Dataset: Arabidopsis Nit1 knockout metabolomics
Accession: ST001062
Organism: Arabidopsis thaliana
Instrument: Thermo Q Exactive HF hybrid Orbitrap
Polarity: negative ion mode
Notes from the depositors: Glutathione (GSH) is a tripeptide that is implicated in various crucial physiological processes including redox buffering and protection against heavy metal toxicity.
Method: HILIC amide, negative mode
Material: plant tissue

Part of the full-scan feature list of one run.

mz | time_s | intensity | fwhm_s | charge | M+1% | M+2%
351.1661 | 338 | 8.3e5 | 3 | 1 | 14 | -
133.0495 | 338 | 5.8e5 | 10 | - | - | -
101.0231 | 338 | 5.0e5 | 2 | - | - | -
147.0652 | 338 | 4.8e5 | 7 | - | - | -
100.0028 | 338 | 4.5e5 | 6 | - | - | -
241.8987 | 338 | 4.1e5 | 2 | - | - | -
134.8639 | 338 | 4.1e5 | 11 | - | - | -
146.9649 | 338 | 3.6e5 | 8 | - | - | -
147.0288 | 338 | 3.2e5 | 14 | - | - | -
365.0362 | 338 | 3.1e5 | 10 | - | - | -
474.1474 | 338 | 2.8e5 | 4 | 1 | 18 | -
405.1765 | 338 | 2.6e5 | 2 | - | - | -
91.0024 | 339 | 2.0e6 | 31 | - | - | -
111.0076 | 339 | 1.7e6 | 6 | - | - | -
347.0257 | 339 | 7.7e5 | 10 | - | - | -
535.1458 | 339 | 4.5e5 | 3 | 1 | 24 | -
209.0662 | 339 | 3.7e5 | 5 | - | - | -
63.5034 | 339 | 2.5e5 | 13 | - | - | -
297.1192 | 339 | 4.2e5 | 5 | - | - | -
208.9854 | 339 | 3.7e5 | 11 | - | - | -
464.2783 | 340 | 1.3e6 | 4 | 1 | 28 | -
508.0988 | 340 | 1.1e6 | 3 | 1 | 20 | 13
408.0431 | 340 | 3.4e5 | 3 | - | - | -
565.1932 | 340 | 2.7e5 | 2 | 1 | 29 | -
544.1677 | 340 | 1.4e6 | 4 | 1 | 27 | 6
561.1579 | 340 | 5.0e5 | 5 | 1 | 24 | -
256.0195 | 341 | 5.1e5 | 13 | 1 | 8 | -
407.1095 | 342 | 2.8e5 | 3 | 1 | 21 | -
306.9622 | 342 | 1.8e6 | 2 | 1 | 7 | 13
206.0488 | 342 | 9.3e5 | 3 | - | - | -
85.0282 | 342 | 6.0e5 | 3 | - | - | -
457.2080 | 342 | 5.8e5 | 2 | 1 | 24 | -
411.2028 | 342 | 3.8e5 | 3 | 1 | 32 | -
96.9589 | 342 | 3.6e5 | 2 | - | - | -
473.2026 | 342 | 3.5e5 | 4 | 1 | 25 | -
401.1089 | 342 | 3.3e5 | 2 | 1 | 22 | -
344.0266 | 342 | 2.5e5 | 2 | - | - | -
341.1242 | 343 | 7.7e5 | 4 | 1 | 17 | -
214.8795 | 343 | 3.5e5 | 3 | - | - | -
162.8381 | 343 | 2.8e5 | 5 | - | - | -
187.8603 | 343 | 6.4e5 | 3 | - | - | -
189.8573 | 343 | 4.2e5 | 2 | - | - | -
160.8410 | 343 | 2.7e5 | 3 | - | - | -
133.0131 | 344 | 9.8e5 | 4 | - | - | -
212.0560 | 344 | 2.8e5 | 2 | - | - | -
518.0130 | 344 | 7.6e5 | 4 | - | - | -
320.9589 | 344 | 7.2e5 | 4 | - | - | -
194.9268 | 344 | 7.0e5 | 4 | - | - | -
241.0022 | 344 | 6.4e5 | 3 | - | - | -
425.0415 | 344 | 2.6e5 | 3 | - | - | -
257.9935 | 344 | 2.6e5 | 3 | - | - | -
841.1014 | 344 | 4.1e6 | 3 | 1 | 34 | 32
105.0110 | 344 | 3.4e6 | 2 | - | - | -
95.9510 | 344 | 5.6e5 | 2 | - | - | -
105.2620 | 344 | 5.1e5 | 3 | - | - | -
95.9493 | 344 | 3.9e5 | 3 | - | - | -
409.7228 | 344 | 3.5e5 | 3 | - | - | -
74.9900 | 344 | 3.2e5 | 3 | - | - | -
105.2643 | 344 | 2.5e5 | 3 | - | - | -
105.0114 | 345 | 3.8e6 | 3 | - | - | -
105.0136 | 345 | 2.0e6 | 3 | - | - | -
501.9982 | 345 | 1.6e6 | 3 | 1 | 19 | -
223.0284 | 345 | 7.1e5 | 2 | - | - | -
452.0191 | 345 | 5.7e5 | 3 | - | - | -
105.5103 | 345 | 5.4e5 | 3 | - | - | -
422.4233 | 345 | 5.3e5 | 4 | - | - | -
74.9886 | 345 | 5.2e5 | 3 | - | - | -
417.6891 | 345 | 4.9e5 | 3 | - | - | -
134.8935 | 345 | 3.8e5 | 5 | - | - | -
105.5125 | 345 | 3.4e5 | 3 | - | - | -
98.9546 | 345 | 3.1e5 | 3 | - | - | -
424.0382 | 345 | 1.7e6 | 3 | - | - | -
501.0066 | 345 | 1.7e6 | 3 | - | - | -
178.0357 | 346 | 9.3e5 | 5 | - | - | -
100.9324 | 346 | 7.2e5 | 18 | - | - | -
207.0506 | 346 | 3.4e5 | 3 | - | - | -
212.0746 | 346 | 3.8e6 | 92 | - | - | -
135.0110 | 347 | 5.4e5 | 3 | - | - | -
593.1521 | 347 | 3.4e5 | 3 | - | - | -
623.1628 | 347 | 6.8e5 | 3 | 1 | 36 | -
223.0244 | 348 | 2.7e6 | 8 | - | - | -
833.5198 | 348 | 1.9e6 | 3 | 1 | 45 | 16
133.0495 | 348 | 1.1e6 | 3 | 1 | 7 | -
195.0291 | 348 | 7.0e5 | 5 | - | - | -
371.1348 | 348 | 5.4e5 | 3 | 1 | 22 | -
237.0250 | 348 | 3.8e5 | 10 | - | - | -
83.0125 | 348 | 2.6e5 | 10 | - | - | -
831.5048 | 349 | 2.1e6 | 3 | 1 | 45 | -
147.0652 | 349 | 5.6e5 | 8 | - | - | -
385.1143 | 349 | 1.5e6 | 3 | 1 | 17 | 3
132.8667 | 349 | 4.3e5 | 3 | - | - | -
448.1099 | 349 | 3.2e5 | 3 | 1 | 18 | -
431.1196 | 350 | 2.1e6 | 3 | 1 | 16 | 4
133.0495 | 350 | 1.2e6 | 3 | 1 | 7 | -
185.0309 | 350 | 1.1e6 | 8 | - | - | -
101.0232 | 350 | 5.9e5 | 7 | 1 | 3 | -
85.0282 | 350 | 5.7e5 | 2 | 1 | 4 | -
221.1179 | 350 | 4.5e5 | 3 | - | - | -
325.0778 | 350 | 3.7e5 | 8 | 1 | 16 | -
72.9918 | 350 | 2.7e5 | 5 | - | - | -
487.1249 | 350 | 2.2e6 | 3 | 1 | 27 | 4
256.0195 | 350 | 5.3e5 | 10 | - | - | -
498.1622 | 351 | 2.3e6 | 3 | 1 | 25 | 6
544.1677 | 351 | 2.3e6 | 3 | 1 | 27 | 6
561.1579 | 351 | 1.1e6 | 2 | 1 | 29 | -
89.0231 | 351 | 6.5e5 | 5 | - | - | -
242.0152 | 351 | 3.3e5 | 9 | - | - | -
286.0568 | 351 | 3.1e5 | 3 | - | - | -
63.5034 | 351 | 2.6e5 | 10 | - | - | -
111.0076 | 351 | 1.5e6 | 9 | - | - | -
133.0131 | 351 | 1.2e6 | 10 | - | - | -
287.0080 | 351 | 9.2e5 | 3 | - | - | -
534.1387 | 351 | 3.9e5 | 2 | - | - | -
594.1508 | 351 | 2.7e5 | 2 | - | - | -
94.9796 | 351 | 1.2e6 | 3 | - | - | -
310.0934 | 351 | 5.1e5 | 3 | 1 | 18 | -
347.0257 | 351 | 4.9e5 | 8 | 1 | 19 | -
187.8603 | 351 | 3.2e5 | 4 | - | - | -
224.0045 | 351 | 2.5e5 | 10 | - | - | -
228.0371 | 352 | 9.2e5 | 8 | 1 | 7 | -
241.9984 | 352 | 9.0e5 | 2 | - | - | -
145.0132 | 352 | 6.9e5 | 7 | - | - | -
224.0278 | 352 | 3.5e5 | 8 | 1 | 12 | -
208.9854 | 352 | 3.3e5 | 9 | - | - | -
492.1041 | 352 | 2.9e5 | 3 | - | - | -
214.8795 | 352 | 2.7e5 | 4 | - | - | -
197.0661 | 352 | 2.7e6 | 5 | 1 | 6 | -
99.0075 | 352 | 2.7e6 | 9 | 1 | 5 | -
129.0182 | 352 | 2.7e6 | 12 | - | - | -
535.1460 | 352 | 4.9e5 | 4 | 1 | 29 | -
215.0323 | 352 | 3.7e5 | 6 | - | - | -
187.0372 | 352 | 3.6e5 | 4 | - | - | -
174.0117 | 352 | 3.0e5 | 12 | - | - | -
113.0232 | 352 | 2.8e5 | 11 | - | - | -
133.0495 | 353 | 9.0e5 | 5 | - | - | -
116.9273 | 353 | 3.0e5 | 5 | - | - | -
374.0586 | 353 | 2.6e6 | 3 | 1 | 14 | 8
191.0191 | 353 | 2.3e6 | 12 | - | - | -
460.1321 | 353 | 1.3e6 | 3 | 1 | 18 | 8
179.0553 | 353 | 1.0e6 | 9 | 1 | 7 | -
365.1241 | 353 | 9.7e5 | 6 | 1 | 20 | -
89.0231 | 353 | 7.9e5 | 6 | 1 | 3 | -
132.8667 | 353 | 6.9e5 | 4 | - | - | -
134.8639 | 353 | 4.0e5 | 9 | - | - | -
100.0028 | 353 | 3.7e5 | 11 | - | - | -
369.0826 | 353 | 3.7e5 | 5 | 1 | 14 | -
147.0288 | 353 | 3.4e5 | 12 | - | - | -
161.0446 | 353 | 2.8e5 | 12 | - | - | -
72.9918 | 353 | 2.7e5 | 6 | - | - | -
339.1079 | 354 | 3.1e6 | 5 | - | - | -
242.0516 | 354 | 3.4e5 | 9 | - | - | -
656.1480 | 354 | 2.6e5 | 3 | 1 | 38 | -
357.1194 | 354 | 4.4e5 | 3 | - | - | -
406.0310 | 355 | 4.1e5 | 4 | - | - | -
340.1119 | 355 | 6.2e5 | 4 | - | - | -
533.1666 | 356 | 5.0e5 | 3 | 1 | 30 | -
289.0565 | 356 | 5.0e5 | 12 | - | - | -
717.1094 | 357 | 5.4e5 | 3 | - | - | -
324.0487 | 357 | 2.7e5 | 4 | - | - | -
436.9708 | 357 | 2.5e5 | 3 | - | - | -
71.0124 | 357 | 3.5e6 | 6 | - | - | -
164.0469 | 357 | 3.5e6 | 5 | 1 | 10 | -
208.0372 | 357 | 3.3e6 | 5 | 1 | 9 | -
84.7693 | 357 | 3.1e6 | 5 | - | - | -
121.0283 | 357 | 3.1e6 | 4 | 1 | 6 | -
115.0023 | 357 | 3.0e6 | 5 | - | - | -
321.0618 | 357 | 2.2e6 | 5 | 1 | 19 | -
438.9975 | 357 | 1.7e6 | 8 | - | - | -
75.4618 | 357 | 1.4e6 | 4 | - | - | -
193.0134 | 357 | 1.2e6 | 4 | 1 | 9 | -
207.0295 | 357 | 9.8e5 | 2 | - | - | -
371.1353 | 357 | 9.0e5 | 2 | - | - | -
179.0706 | 357 | 8.7e5 | 4 | - | - | -
85.0185 | 357 | 8.3e5 | 5 | - | - | -
163.0390 | 357 | 7.2e5 | 4 | - | - | -
85.0201 | 357 | 5.7e5 | 4 | - | - | -
75.4631 | 357 | 5.7e5 | 3 | - | - | -
701.1340 | 357 | 5.4e5 | 2 | - | - | -
337.3640 | 357 | 5.3e5 | 3 | - | - | -
403.0524 | 357 | 5.1e5 | 3 | - | - | -
519.0993 | 357 | 5.1e5 | 5 | - | - | -
331.5733 | 357 | 4.9e5 | 5 | - | - | -
346.8279 | 357 | 4.3e5 | 5 | - | - | -
513.0888 | 357 | 3.9e5 | 5 | - | - | -
75.5733 | 357 | 3.9e5 | 4 | - | - | -
323.0413 | 357 | 3.7e5 | 1 | - | - | -
68.0062 | 357 | 3.5e5 | 5 | - | - | -
135.0439 | 357 | 3.3e5 | 2 | - | - | -
222.1483 | 357 | 3.3e5 | 3 | - | - | -
169.7925 | 357 | 3.0e5 | 3 | - | - | -
239.0558 | 357 | 2.8e5 | 4 | - | - | -
383.0626 | 357 | 2.7e5 | 4 | - | - | -
237.0401 | 357 | 2.6e5 | 5 | - | - | -
189.0034 | 357 | 2.5e5 | 10 | - | - | -
337.1503 | 358 | 5.9e5 | 3 | - | - | -
169.7880 | 358 | 4.3e5 | 4 | - | - | -
128.0342 | 359 | 3.7e6 | 18 | - | - | -
241.0022 | 359 | 3.2e6 | 3 | - | - | -
339.1855 | 359 | 1.9e6 | 6 | - | - | -
98.9546 | 359 | 1.8e6 | 2 | - | - | -
223.0505 | 359 | 1.6e6 | 5 | - | - | -
557.0212 | 359 | 1.6e6 | 2 | - | - | -
259.0129 | 359 | 1.4e6 | 2 | - | - | -
817.1455 | 359 | 1.2e6 | 2 | - | - | -
223.1217 | 359 | 1.2e6 | 5 | - | - | -
119.2659 | 359 | 1.2e6 | 2 | - | - | -
320.9590 | 359 | 8.3e5 | 3 | - | - | -
196.9227 | 359 | 7.8e5 | 5 | - | - | -
176.9161 | 359 | 7.0e5 | 2 | - | - | -
315.0111 | 359 | 6.7e5 | 2 | - | - | -
119.2686 | 359 | 6.2e5 | 2 | - | - | -
71.0114 | 359 | 5.3e5 | 6 | - | - | -
339.0201 | 359 | 5.1e5 | 3 | - | - | -
339.1167 | 359 | 3.9e5 | 7 | - | - | -
98.9630 | 359 | 3.5e5 | 2 | - | - | -
97.9582 | 359 | 2.8e5 | 4 | - | - | -
226.8615 | 360 | 3.7e6 | 2 | - | - | -
144.9082 | 360 | 2.7e6 | 2 | - | - | -
379.9425 | 360 | 1.1e6 | 3 | - | - | -
225.8651 | 360 | 7.8e5 | 2 | - | - | -
563.1014 | 360 | 5.8e5 | 3 | - | - | -
80.9639 | 360 | 5.2e5 | 2 | - | - | -
146.9040 | 360 | 4.1e5 | 2 | - | - | -
317.9961 | 360 | 3.6e5 | 2 | - | - | -
787.1346 | 360 | 6.3e5 | 4 | 1 | 61 | -
285.0011 | 360 | 5.8e5 | 3 | - | - | -
119.0490 | 360 | 2.6e5 | 3 | - | - | -
111.7632 | 361 | 1.7e6 | 3 | - | - | -
111.7657 | 361 | 8.8e5 | 3 | - | - | -
895.1165 | 361 | 4.7e5 | 2 | - | - | -
207.0505 | 361 | 3.2e5 | 4 | - | - | -
112.0141 | 361 | 2.6e5 | 3 | - | - | -
527.0109 | 362 | 1.9e6 | 3 | 1 | 25 | 15
545.0216 | 362 | 6.9e5 | 3 | - | - | -
100.9324 | 362 | 6.2e5 | 16 | - | - | -
205.0436 | 362 | 5.0e5 | 2 | - | - | -
496.0784 | 362 | 8.6e5 | 3 | - | - | -
283.0858 | 362 | 6.5e5 | 3 | - | - | -
372.0431 | 362 | 5.3e5 | 3 | - | - | -
439.9995 | 362 | 3.8e5 | 9 | - | - | -
101.5074 | 362 | 5.2e5 | 2 | - | - | -
485.9875 | 362 | 3.3e5 | 2 | - | - | -
101.5095 | 362 | 2.8e5 | 2 | - | - | -
402.0676 | 362 | 2.5e5 | 8 | - | - | -
128.0342 | 363 | 4.0e6 | 12 | - | - | -
420.0466 | 363 | 1.3e6 | 2 | - | - | -
231.9314 | 363 | 7.0e5 | 7 | - | - | -
675.1055 | 363 | 3.2e5 | 3 | - | - | -
407.0596 | 363 | 3.2e5 | 10 | - | - | -
293.0704 | 363 | 2.9e5 | 10 | - | - | -
369.0826 | 363 | 2.0e6 | 7 | 1 | 17 | -
277.1196 | 363 | 3.1e5 | 4 | - | - | -
439.1610 | 364 | 1.1e6 | 5 | 1 | 24 | -
323.0885 | 365 | 1.8e6 | 3 | 1 | 16 | -
535.1461 | 365 | 4.1e5 | 4 | 1 | 28 | -
139.9978 | 365 | 3.7e5 | 3 | - | - | -
111.0075 | 366 | 8.3e5 | 2 | - | - | -
403.0521 | 366 | 5.7e5 | 8 | 1 | 17 | -
179.0376 | 366 | 5.7e5 | 11 | - | - | -
85.0282 | 366 | 4.1e5 | 7 | - | - | -
593.1519 | 366 | 3.1e5 | 2 | - | - | -
188.0346 | 366 | 3.1e5 | 3 | - | - | -
227.9823 | 366 | 3.1e5 | 2 | - | - | -
185.0309 | 366 | 2.7e5 | 9 | - | - | -
717.1088 | 366 | 2.6e5 | 4 | - | - | -
289.0565 | 366 | 2.5e5 | 6 | - | - | -
395.1925 | 366 | 2.5e5 | 5 | - | - | -
129.0182 | 366 | 1.8e6 | 8 | 1 | 6 | -
133.0131 | 366 | 4.3e5 | 9 | - | - | -
161.0082 | 366 | 4.1e5 | 5 | - | - | -
147.0289 | 366 | 3.1e5 | 11 | - | - | -
116.9273 | 366 | 2.7e5 | 11 | - | - | -
361.1143 | 367 | 4.5e5 | 2 | 1 | 14 | -
89.0231 | 367 | 4.4e5 | 8 | - | - | -
478.0882 | 367 | 2.8e5 | 4 | - | - | -
99.0076 | 368 | 1.4e6 | 2 | - | - | -
111.0076 | 368 | 8.0e5 | 3 | 1 | 8 | -
659.1237 | 368 | 7.2e5 | 3 | 1 | 31 | 12
463.0491 | 368 | 4.9e5 | 2 | 1 | 18 | -
418.0851 | 368 | 4.1e5 | 3 | 1 | 16 | -
145.0132 | 368 | 4.6e5 | 11 | - | - | -
325.0778 | 369 | 4.9e5 | 8 | - | - | -
175.0240 | 369 | 3.1e5 | 11 | - | - | -
424.0505 | 369 | 3.0e5 | 7 | 1 | 14 | -
440.0239 | 369 | 2.7e5 | 7 | 1 | 21 | -
365.0362 | 369 | 2.7e5 | 9 | - | - | -
72.9918 | 369 | 2.5e5 | 8 | - | - | -
128.9584 | 369 | 2.5e5 | 9 | - | - | -
142.9975 | 369 | 2.3e6 | 9 | 1 | 6 | -
347.0258 | 369 | 2.8e5 | 4 | 1 | 16 | -
385.1505 | 369 | 2.5e5 | 2 | 1 | 22 | -
173.0083 | 370 | 3.3e6 | 10 | 1 | 7 | 1
446.1163 | 370 | 8.4e5 | 3 | 1 | 16 | 10
273.0254 | 370 | 6.8e5 | 4 | 1 | 12 | -
549.0862 | 370 | 4.8e5 | 3 | 1 | 28 | -
208.9854 | 370 | 2.8e5 | 8 | - | - | -
242.0153 | 370 | 2.8e5 | 9 | - | - | -
224.0045 | 370 | 2.7e5 | 8 | - | - | -
236.0046 | 370 | 3.0e6 | 9 | 1 | 7 | 2
500.1567 | 370 | 2.9e6 | 4 | 1 | 27 | 5
99.0075 | 370 | 1.7e6 | 5 | - | - | -
133.0495 | 370 | 1.4e6 | 10 | 1 | 6 | -
341.1241 | 370 | 1.1e6 | 4 | 1 | 21 | -
495.0754 | 370 | 1.1e6 | 2 | 1 | 18 | -
111.0076 | 370 | 9.5e5 | 5 | - | - | -
219.0143 | 370 | 7.4e5 | 12 | - | - | -
236.0561 | 370 | 7.1e5 | 6 | 1 | 14 | -
112.9868 | 370 | 6.9e5 | 11 | - | - | -
345.1092 | 370 | 5.9e5 | 3 | 1 | 18 | -
101.0231 | 370 | 4.6e5 | 5 | - | - | -
85.0282 | 370 | 4.0e5 | 4 | - | - | -
112.9844 | 370 | 3.9e5 | 11 | - | - | -
100.0027 | 370 | 3.6e5 | 11 | - | - | -
242.0516 | 370 | 2.8e5 | 8 | - | - | -
147.0652 | 370 | 2.7e5 | 11 | - | - | -
481.1736 | 371 | 9.1e5 | 3 | 1 | 25 | -
195.0510 | 371 | 1.0e6 | 1 | - | - | -
523.1481 | 372 | 5.3e5 | 2 | 1 | 30 | -
355.1037 | 372 | 4.8e5 | 4 | 1 | 16 | -
134.8639 | 372 | 2.8e5 | 11 | - | - | -
471.1112 | 372 | 6.2e5 | 2 | - | - | -
536.1470 | 372 | 5.0e5 | 2 | - | - | -
187.8606 | 372 | 3.5e5 | 2 | - | - | -
361.1144 | 372 | 3.0e5 | 3 | - | - | -
357.1194 | 373 | 3.2e6 | 3 | 1 | 14 | -
115.9194 | 373 | 3.5e5 | 3 | - | - | -
311.1137 | 373 | 3.4e5 | 2 | - | - | -
404.0867 | 373 | 3.2e5 | 10 | - | - | -
436.0409 | 373 | 3.1e5 | 2 | - | - | -
217.0348 | 373 | 2.0e6 | 3 | 1 | 6 | -
223.0246 | 373 | 1.2e6 | 18 | - | - | -
384.0609 | 373 | 4.2e5 | 7 | - | - | -
81.9515 | 373 | 3.6e5 | 2 | - | - | -
61.9879 | 373 | 3.2e5 | 2 | - | - | -
193.3051 | 374 | 1.4e6 | 5 | - | - | -
390.0860 | 374 | 5.9e5 | 2 | - | - | -
375.1160 | 374 | 5.1e5 | 6 | - | - | -
97.2780 | 374 | 4.8e5 | 4 | - | - | -
136.0061 | 374 | 3.0e5 | 5 | - | - | -
80.9636 | 374 | 2.8e5 | 3 | - | - | -
533.1449 | 374 | 6.8e5 | 3 | - | - | -
81.9518 | 374 | 5.9e5 | 2 | - | - | -
106.9794 | 374 | 4.9e5 | 2 | - | - | -
128.0341 | 374 | 2.7e6 | 3 | - | - | -
122.9745 | 374 | 8.8e5 | 4 | - | - | -
338.0883 | 374 | 4.3e5 | 3 | - | - | -
79.9545 | 375 | 2.1e6 | 2 | - | - | -
97.2762 | 375 | 9.4e5 | 3 | - | - | -
93.9716 | 375 | 9.1e5 | 3 | - | - | -
196.3392 | 375 | 5.1e5 | 3 | - | - | -
293.9746 | 375 | 2.1e6 | 5 | - | - | -
193.3082 | 375 | 1.8e6 | 3 | - | - | -
197.3918 | 375 | 1.4e6 | 4 | - | - | -
190.7890 | 375 | 1.4e6 | 4 | - | - | -
96.5188 | 375 | 5.6e5 | 6 | - | - | -
213.0780 | 375 | 5.4e5 | 13 | - | - | -
191.7982 | 375 | 2.6e5 | 3 | - | - | -
368.0660 | 376 | 9.8e5 | 5 | - | - | -
96.5206 | 376 | 3.8e5 | 5 | - | - | -
432.1545 | 376 | 2.9e6 | 4 | 1 | 19 | -
374.0766 | 376 | 1.3e6 | 6 | - | - | -
562.1636 | 376 | 3.6e5 | 1 | - | - | -
302.0518 | 376 | 3.2e5 | 5 | - | - | -
300.0937 | 377 | 5.6e5 | 3 | - | - | -
347.0984 | 377 | 2.6e5 | 3 | - | - | -
100.9324 | 377 | 9.7e5 | 7 | - | - | -
530.0824 | 377 | 7.2e5 | 3 | - | - | -
278.0107 | 377 | 3.5e5 | 10 | - | - | -
115.9195 | 377 | 3.0e5 | 5 | - | - | -
144.9224 | 377 | 2.8e5 | 18 | - | - | -
535.1471 | 378 | 9.0e5 | 2 | 1 | 24 | -
99.0075 | 378 | 6.3e5 | 2 | - | - | -
540.1396 | 378 | 5.7e5 | 2 | - | - | -
365.1240 | 378 | 5.1e5 | 3 | - | - | -
262.0368 | 378 | 3.2e5 | 11 | - | - | -
411.0880 | 379 | 2.2e6 | 4 | 1 | 14 | 8
427.0616 | 379 | 1.9e6 | 5 | 1 | 17 | 10
100.9324 | 379 | 9.7e5 | 3 | - | - | -
506.1195 | 379 | 7.0e5 | 2 | - | - | -
666.2447 | 379 | 6.4e5 | 3 | - | - | -
132.8667 | 379 | 4.9e5 | 7 | - | - | -
242.0516 | 379 | 4.5e5 | 10 | - | - | -
473.2028 | 379 | 4.1e5 | 2 | - | - | -
309.0618 | 379 | 2.5e5 | 4 | - | - | -
194.0950 | 379 | 5.9e5 | 3 | - | - | -
214.8796 | 379 | 3.9e5 | 8 | - | - | -
523.1607 | 380 | 2.2e6 | 3 | 1 | 25 | -
91.0025 | 380 | 1.8e6 | 4 | - | - | -
71.0125 | 380 | 3.9e5 | 9 | - | - | -
166.0501 | 380 | 3.5e5 | 3 | - | - | -
328.1038 | 380 | 2.7e5 | 3 | - | - | -
531.0997 | 381 | 1.9e6 | 8 | 1 | 23 | 6
101.0231 | 381 | 4.3e5 | 8 | - | - | -
89.0231 | 381 | 4.0e5 | 14 | - | - | -
361.1145 | 381 | 2.9e5 | 3 | 1 | 19 | -
85.0282 | 381 | 2.9e5 | 8 | - | - | -
663.2089 | 381 | 3.2e6 | 2 | 1 | 30 | 9
514.1569 | 381 | 1.9e6 | 2 | 1 | 26 | -
468.1512 | 381 | 9.0e5 | 2 | 1 | 18 | -
111.0075 | 381 | 5.7e5 | 5 | - | - | -
